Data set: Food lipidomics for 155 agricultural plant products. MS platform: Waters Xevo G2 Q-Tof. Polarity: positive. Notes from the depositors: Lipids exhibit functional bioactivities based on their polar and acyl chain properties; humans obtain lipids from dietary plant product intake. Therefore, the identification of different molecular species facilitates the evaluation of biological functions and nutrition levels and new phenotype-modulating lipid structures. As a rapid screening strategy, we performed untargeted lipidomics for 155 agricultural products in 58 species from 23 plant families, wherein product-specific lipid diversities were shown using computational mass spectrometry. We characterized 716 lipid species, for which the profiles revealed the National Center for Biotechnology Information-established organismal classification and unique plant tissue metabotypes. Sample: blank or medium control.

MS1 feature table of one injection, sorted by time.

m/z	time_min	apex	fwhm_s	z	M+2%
837.756	8.53	4.0e2	2	-	-
171.134	8.53	3.0e2	2	-	-
156.142	8.53	2.6e2	3	-	-
195.117	8.53	1.6e2	3	-	-
850.789	8.54	3.1e2	2	-	-
916.810	8.54	2.5e2	3	-	-
167.031	8.54	2.1e2	2	-	-
881.805	8.54	1.9e2	2	-	-
863.774	8.54	1.8e2	2	-	-
822.764	8.55	2.3e2	2	-	-
880.824	8.55	1.7e2	1	-	-
848.769	8.55	5.4e2	3	-	-
812.765	8.55	2.2e2	5	-	-
891.822	8.56	1.9e2	3	-	-
878.810	8.56	4.5e2	2	-	-
916.830	8.56	3.3e2	2	-	-
279.168	8.56	1.7e2	3	-	-
197.161	8.56	1.6e2	4	-	-
875.790	8.56	4.5e2	3	-	-
427.381	8.56	3.7e2	5	-	-
251.120	8.56	3.0e2	2	-	-
195.126	8.56	1.6e2	2	-	-
392.283	8.57	5.2e2	4	-	-
853.811	8.57	4.6e2	2	-	-
876.780	8.57	3.6e2	6	-	-
158.153	8.57	1.9e2	1	-	-
128.107	8.58	5.5e2	2	-	-
837.785	8.58	4.0e2	3	-	-
199.173	8.58	3.8e2	2	-	-
877.794	8.58	3.7e2	2	-	-
782.735	8.58	2.8e2	2	-	-
235.172	8.58	2.2e2	2	-	-
824.768	8.58	5.3e2	2	1	-
199.170	8.58	5.0e2	3	-	-
207.160	8.58	3.0e2	4	-	-
167.027	8.58	1.6e2	2	-	-
156.137	8.59	2.1e2	2	-	-
900.809	8.59	4.1e2	6	-	-
450.345	8.59	2.1e2	3	-	-
838.773	8.59	4.1e2	2	-	-
